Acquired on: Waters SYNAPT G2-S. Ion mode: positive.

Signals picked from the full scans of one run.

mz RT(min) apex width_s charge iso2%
522.590 18.32 2.8e2 18 - -
423.196 18.34 2.1e2 14 - -
306.306 18.34 2.0e2 11 - -
242.284 18.34 1.8e2 11 - -
129.102 18.34 1.6e2 8 - -
158.978 18.34 1.5e2 29 - -
389.394 18.36 4.5e2 21 - -
258.277 18.36 3.4e2 25 - -
126.022 18.36 2.0e2 12 - -
407.180 18.36 1.5e2 27 - -
441.172 18.37 1.8e2 14 - -
637.962 18.37 1.6e2 16 - -
783.138 18.39 4.1e2 9 - -
357.009 18.39 2.6e2 21 - -
614.167 18.39 1.6e2 11 - -
679.427 18.39 1.5e2 15 - -
538.155 18.41 4.2e2 6 - -
297.045 18.41 2.9e2 13 - -
634.107 18.42 1.6e2 7 - -
837.224 18.44 2.8e2 14 - -
496.956 18.44 2.1e2 22 - -
332.977 18.44 1.5e2 7 - -
689.189 18.46 3.7e2 13 - -
332.354 18.46 2.2e2 23 - -
214.251 18.46 2.0e2 67 - -
787.230 18.46 1.7e2 17 - -
529.511 18.46 1.6e2 7 - -
160.012 18.48 1.6e2 7 - -
414.948 18.49 3.9e2 12 - -
260.954 18.49 2.8e2 10 - -
204.983 18.49 1.8e2 26 - -
411.140 18.49 1.8e2 9 - -
334.922 18.49 1.7e2 9 - -
402.406 18.51 4.8e2 17 - -
124.087 18.51 4.2e2 28 - -
130.159 18.51 3.2e2 21 - -
786.227 18.51 2.4e2 21 - -
417.033 18.51 2.3e2 20 - -
394.438 18.51 1.9e2 35 - -
333.015 18.51 1.5e2 9 - -
392.904 18.53 4.3e2 9 - -
591.382 18.53 2.5e2 7 - -
252.916 18.53 2.4e2 16 - -
528.509 18.54 4.1e2 67 - -
542.563 18.54 3.2e2 19 - -
233.077 18.54 2.3e2 12 - -
639.274 18.54 2.2e2 17 - -
523.597 18.54 1.5e2 35 - -
306.304 18.57 2.8e2 6 - -
335.335 18.57 2.3e2 9 - -
726.220 18.57 2.1e2 21 - -
531.529 18.57 2.1e2 16 - -
237.230 18.57 1.6e2 7 - -
260.957 18.59 3.9e2 21 - -
489.316 18.59 2.1e2 16 - -
368.425 18.59 2.1e2 9 - -
836.221 18.61 3.5e2 19 - -
346.343 18.61 2.6e2 14 - -
262.982 18.61 2.4e2 20 - -
519.135 18.61 2.2e2 52 - -
129.102 18.61 2.2e2 52 - -
322.991 18.61 2.1e2 8 - -
762.229 18.61 1.9e2 15 - -
357.071 18.61 1.8e2 16 - -
403.405 18.61 1.6e2 10 - -
191.054 18.61 1.5e2 22 - -
460.475 18.62 4.7e2 35 - -
503.327 18.62 1.5e2 12 - -
522.594 18.64 4.2e2 6 - -
503.105 18.64 3.6e2 28 - -
534.916 18.64 2.8e2 34 - -
129.138 18.64 2.3e2 56 - -
429.092 18.64 2.1e2 11 - -
139.123 18.64 1.9e2 18 - -
200.989 18.64 1.8e2 19 - -
373.185 18.64 1.8e2 15 - -
350.893 18.64 1.7e2 19 - -
306.308 18.64 1.7e2 9 - -
278.954 18.66 4.0e2 9 - -
416.034 18.66 3.4e2 29 - -
538.165 18.68 3.9e2 9 - -
326.963 18.68 2.8e2 23 - -
709.133 18.68 1.8e2 13 - -
454.914 18.68 1.5e2 7 - -
172.942 18.69 2.4e2 16 - -
143.036 18.69 2.3e2 22 - -
394.899 18.69 1.7e2 11 - -
488.511 18.69 1.6e2 17 - -
375.211 18.71 2.9e2 24 - -
500.475 18.71 2.5e2 25 - -
512.921 18.71 2.2e2 12 - -
376.352 18.71 2.2e2 13 - -
782.160 18.71 1.6e2 13 - -
136.940 18.73 4.6e2 30 - -
348.324 18.73 3.3e2 14 - -
836.245 18.73 2.4e2 6 - -
277.106 18.73 2.3e2 6 - -
787.222 18.73 1.7e2 6 - -
242.983 18.74 3.9e2 21 - -
389.391 18.74 3.6e2 8 - -
